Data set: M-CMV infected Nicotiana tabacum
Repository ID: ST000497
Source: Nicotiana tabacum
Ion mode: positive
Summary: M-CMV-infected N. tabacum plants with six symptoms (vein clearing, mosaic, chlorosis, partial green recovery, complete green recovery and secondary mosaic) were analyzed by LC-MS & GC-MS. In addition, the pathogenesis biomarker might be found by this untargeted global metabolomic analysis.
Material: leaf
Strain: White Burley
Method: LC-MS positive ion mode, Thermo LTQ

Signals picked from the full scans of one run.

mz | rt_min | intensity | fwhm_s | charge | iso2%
245.8 | 1.17 | 2.2e4 | 4 | - | -
235.1 | 1.19 | 4.6e4 | 2 | - | -
246.1 | 1.19 | 2.8e4 | 3 | - | -
92.0 | 1.19 | 2.5e4 | 9 | - | -
309.2 | 1.20 | 2.4e4 | 2 | - | -
440.3 | 1.20 | 3.7e4 | 5 | - | -
600.1 | 1.21 | 1.7e4 | 2 | - | -
314.8 | 1.21 | 1.3e4 | 2 | - | -
238.9 | 1.22 | 1.7e4 | 2 | - | -
442.0 | 1.22 | 1.6e4 | 6 | - | -
103.1 | 1.22 | 1.6e4 | 22 | - | -
838.6 | 1.22 | 1.4e4 | 3 | - | -
80.2 | 1.23 | 2.3e4 | 6 | - | -
81.0 | 1.23 | 1.6e4 | 4 | - | -
441.0 | 1.24 | 6.3e4 | 6 | 1 | 15
326.8 | 1.24 | 2.3e4 | 2 | - | -
238.0 | 1.24 | 1.5e4 | 4 | - | -
366.5 | 1.24 | 1.4e4 | 3 | - | -
110.2 | 1.25 | 2.3e4 | 6 | - | -
110.8 | 1.26 | 5.3e4 | 8 | - | -
406.8 | 1.26 | 3.4e4 | 5 | 1 | -
522.0 | 1.26 | 3.0e4 | 2 | - | -
82.3 | 1.26 | 2.4e4 | 4 | - | -
646.7 | 1.26 | 2.0e4 | 5 | 1 | -
170.1 | 1.26 | 3.7e4 | 2 | - | -
236.9 | 1.26 | 3.1e4 | 9 | - | -
138.1 | 1.26 | 2.1e4 | 2 | - | -
515.4 | 1.27 | 5.4e4 | 2 | 1 | -
215.1 | 1.27 | 4.4e4 | 8 | - | -
363.9 | 1.27 | 3.5e4 | 4 | - | -
224.9 | 1.27 | 3.2e4 | 4 | - | -
190.1 | 1.27 | 2.8e4 | 4 | - | -
247.1 | 1.27 | 1.8e4 | 4 | - | -
352.2 | 1.27 | 1.6e4 | 2 | - | -
838.2 | 1.27 | 1.6e4 | 3 | - | -
316.2 | 1.28 | 2.2e4 | 3 | - | -
227.1 | 1.28 | 1.9e4 | 9 | - | -
450.1 | 1.28 | 1.4e4 | 2 | - | -
292.2 | 1.28 | 4.0e4 | 2 | - | -
230.2 | 1.28 | 2.0e4 | 4 | - | -
295.3 | 1.28 | 1.6e4 | 2 | - | -
199.1 | 1.29 | 5.1e4 | 2 | - | -
160.2 | 1.29 | 2.9e4 | 5 | - | -
308.5 | 1.29 | 1.7e4 | 3 | - | -
296.0 | 1.30 | 1.8e4 | 7 | - | -
344.3 | 1.30 | 1.4e4 | 2 | - | -
229.2 | 1.30 | 1.4e4 | 4 | - | -
95.5 | 1.31 | 3.9e4 | 2 | - | -
360.4 | 1.31 | 2.7e4 | 1 | 1 | -
206.1 | 1.31 | 5.8e4 | 2 | - | -
107.0 | 1.31 | 3.5e4 | 3 | - | -
308.2 | 1.31 | 1.7e4 | 3 | - | -
340.0 | 1.32 | 4.1e4 | 2 | - | -
287.0 | 1.32 | 3.6e4 | 5 | - | -
233.2 | 1.32 | 2.8e4 | 2 | - | -
267.0 | 1.32 | 7.1e4 | 2 | 1 | -
256.2 | 1.32 | 6.9e4 | 2 | 1 | -
289.5 | 1.32 | 4.4e4 | 2 | - | -
366.1 | 1.32 | 4.0e4 | 2 | 1 | -
338.1 | 1.32 | 3.2e4 | 2 | - | -
319.4 | 1.32 | 1.8e4 | 2 | - | -
244.0 | 1.32 | 1.7e4 | 2 | - | -
446.9 | 1.32 | 1.5e4 | 2 | - | -
439.1 | 1.33 | 6.5e4 | 2 | - | -
290.2 | 1.33 | 5.1e4 | 2 | 1 | -
288.1 | 1.33 | 3.6e4 | 2 | - | -
148.1 | 1.33 | 2.9e4 | 13 | - | -
380.2 | 1.33 | 2.1e4 | 3 | - | -
413.3 | 1.33 | 2.1e4 | 1 | - | -
259.2 | 1.33 | 1.3e4 | 2 | - | -
220.1 | 1.33 | 1.3e4 | 4 | - | -
277.1 | 1.33 | 1.3e4 | 3 | - | -
146.2 | 1.34 | 3.0e4 | 4 | - | -
221.1 | 1.34 | 2.4e4 | 5 | - | -
292.0 | 1.34 | 2.1e4 | 2 | - | -
309.0 | 1.34 | 1.6e4 | 3 | - | -
342.1 | 1.34 | 1.5e4 | 2 | - | -
274.1 | 1.35 | 2.6e4 | 3 | - | -
214.2 | 1.35 | 2.5e4 | 3 | - | -
131.0 | 1.35 | 2.5e4 | 3 | - | -
249.2 | 1.35 | 2.0e4 | 3 | - | -
325.0 | 1.35 | 4.0e4 | 3 | - | -
278.4 | 1.35 | 3.0e4 | 7 | - | -
441.8 | 1.35 | 1.4e4 | 2 | - | -
316.0 | 1.35 | 1.3e4 | 3 | - | -
317.3 | 1.36 | 1.6e4 | 4 | - | -
312.1 | 1.36 | 1.4e4 | 4 | - | -
377.9 | 1.36 | 5.0e4 | 2 | 1 | -
160.2 | 1.36 | 3.8e4 | 10 | - | -
322.3 | 1.36 | 3.7e4 | 1 | - | -
208.1 | 1.36 | 3.3e4 | 1 | - | -
369.4 | 1.36 | 2.6e4 | 3 | - | -
470.1 | 1.36 | 2.0e4 | 1 | - | -
348.2 | 1.36 | 1.6e4 | 1 | - | -
316.9 | 1.36 | 1.4e4 | 3 | - | -
424.2 | 1.36 | 1.4e4 | 3 | 1 | -
303.4 | 1.36 | 1.3e4 | 2 | - | -
375.1 | 1.37 | 6.7e4 | 2 | 1 | 17
416.1 | 1.37 | 5.4e4 | 1 | - | -
275.2 | 1.37 | 4.4e4 | 3 | - | -
270.1 | 1.37 | 3.5e4 | 2 | - | -
121.1 | 1.37 | 2.9e4 | 2 | - | -
318.1 | 1.37 | 2.8e4 | 2 | - | -
319.0 | 1.37 | 2.0e4 | 2 | - | -
331.2 | 1.37 | 1.5e4 | 3 | - | -
328.3 | 1.37 | 1.3e4 | 2 | - | -
232.2 | 1.38 | 2.9e4 | 2 | - | -
366.4 | 1.38 | 2.3e4 | 3 | - | -
426.2 | 1.38 | 2.2e4 | 3 | - | -
363.0 | 1.38 | 1.5e4 | 2 | - | -
319.5 | 1.38 | 1.5e4 | 2 | - | -
327.2 | 1.38 | 1.4e4 | 3 | - | -
190.2 | 1.38 | 6.7e4 | 2 | 1 | -
429.1 | 1.38 | 6.3e4 | 2 | - | -
673.7 | 1.38 | 5.1e4 | 3 | - | -
357.2 | 1.38 | 3.9e4 | 2 | - | -
785.8 | 1.38 | 1.8e4 | 2 | - | -
956.1 | 1.38 | 1.8e4 | 2 | - | -
427.0 | 1.38 | 1.7e4 | 2 | - | -
189.2 | 1.39 | 5.7e4 | 2 | - | -
267.2 | 1.39 | 5.2e4 | 2 | - | -
453.6 | 1.39 | 4.5e4 | 3 | - | -
177.1 | 1.39 | 3.1e4 | 2 | - | -
542.2 | 1.39 | 3.0e4 | 2 | 1 | -
269.2 | 1.39 | 1.8e4 | 3 | - | -
113.1 | 1.39 | 1.5e4 | 6 | - | -
174.2 | 1.40 | 3.2e4 | 2 | - | -
260.2 | 1.40 | 1.8e4 | 4 | - | -
193.1 | 1.40 | 3.5e4 | 3 | - | -
156.1 | 1.40 | 3.4e4 | 2 | - | -
248.2 | 1.40 | 3.1e4 | 2 | - | -
330.2 | 1.41 | 6.1e4 | 2 | - | -
440.9 | 1.41 | 5.1e4 | 3 | 1 | -
361.0 | 1.41 | 3.1e4 | 2 | - | -
303.5 | 1.41 | 2.4e4 | 2 | - | -
237.0 | 1.41 | 1.9e4 | 3 | - | -
323.2 | 1.41 | 1.7e4 | 7 | - | -
225.2 | 1.41 | 1.6e4 | 4 | - | -
119.0 | 1.42 | 6.9e4 | 2 | - | -
261.2 | 1.42 | 2.9e4 | 3 | - | -
143.1 | 1.42 | 2.8e4 | 8 | - | -
281.2 | 1.42 | 1.6e4 | 12 | - | -
343.1 | 1.42 | 1.4e4 | 3 | - | -
192.0 | 1.42 | 5.2e4 | 3 | - | -
141.0 | 1.42 | 2.6e4 | 2 | - | -
242.2 | 1.42 | 1.8e4 | 3 | - | -
343.3 | 1.42 | 1.5e4 | 5 | - | -
391.2 | 1.43 | 3.1e4 | 10 | - | -
224.1 | 1.43 | 2.4e4 | 4 | - | -
175.1 | 1.43 | 2.0e4 | 4 | - | -
230.2 | 1.43 | 1.8e4 | 2 | - | -
363.3 | 1.43 | 1.6e4 | 5 | - | -
241.2 | 1.44 | 2.4e4 | 11 | - | -
229.2 | 1.44 | 1.3e4 | 12 | - | -
168.1 | 1.45 | 6.8e4 | 2 | - | -
236.0 | 1.45 | 6.2e4 | 2 | - | -
204.2 | 1.45 | 4.6e4 | 7 | - | -
226.2 | 1.45 | 3.3e4 | 3 | - | -
324.3 | 1.45 | 3.1e4 | 3 | - | -
219.2 | 1.45 | 3.1e4 | 3 | - | -
260.2 | 1.45 | 6.7e4 | 2 | - | -
253.1 | 1.45 | 2.4e4 | 3 | - | -
286.2 | 1.45 | 2.3e4 | 2 | - | -
344.2 | 1.45 | 1.4e4 | 2 | - | -
392.1 | 1.46 | 2.0e4 | 2 | - | -
288.1 | 1.46 | 1.8e4 | 5 | - | -
291.2 | 1.46 | 1.8e4 | 3 | - | -
292.1 | 1.46 | 1.4e4 | 3 | - | -
322.3 | 1.47 | 2.1e4 | 3 | - | -
440.4 | 1.47 | 1.5e4 | 2 | - | -
158.2 | 1.47 | 1.4e4 | 5 | - | -
157.1 | 1.47 | 6.5e4 | 2 | - | -
307.1 | 1.47 | 4.1e4 | 2 | - | -
123.1 | 1.47 | 2.3e4 | 24 | - | -
293.3 | 1.47 | 1.5e4 | 2 | - | -
149.0 | 1.48 | 6.8e4 | 2 | - | -
166.1 | 1.48 | 5.3e4 | 2 | - | -
214.2 | 1.48 | 3.0e4 | 2 | - | -
410.1 | 1.48 | 2.8e4 | 2 | - | -
262.3 | 1.48 | 2.5e4 | 3 | - | -
154.1 | 1.48 | 2.3e4 | 2 | - | -
305.2 | 1.48 | 2.2e4 | 6 | - | -
294.0 | 1.48 | 2.2e4 | 4 | - | -
323.9 | 1.48 | 2.1e4 | 2 | - | -
216.1 | 1.48 | 2.0e4 | 9 | - | -
254.1 | 1.48 | 1.9e4 | 2 | - | -
239.3 | 1.48 | 1.4e4 | 3 | - | -
209.3 | 1.49 | 2.3e4 | 3 | - | -
207.1 | 1.49 | 1.7e4 | 5 | - | -
304.1 | 1.49 | 5.7e4 | 9 | - | -
435.2 | 1.49 | 1.6e4 | 3 | 1 | -
475.5 | 1.49 | 1.5e4 | 2 | 1 | -
284.2 | 1.50 | 3.4e4 | 3 | 1 | -
233.2 | 1.50 | 2.2e4 | 2 | - | -
201.0 | 1.50 | 2.1e4 | 10 | - | -
200.1 | 1.51 | 3.3e4 | 2 | - | -
328.1 | 1.51 | 1.7e4 | 2 | - | -
474.5 | 1.51 | 1.6e4 | 3 | - | -
197.1 | 1.52 | 2.7e4 | 10 | - | -
252.2 | 1.52 | 2.5e4 | 2 | - | -
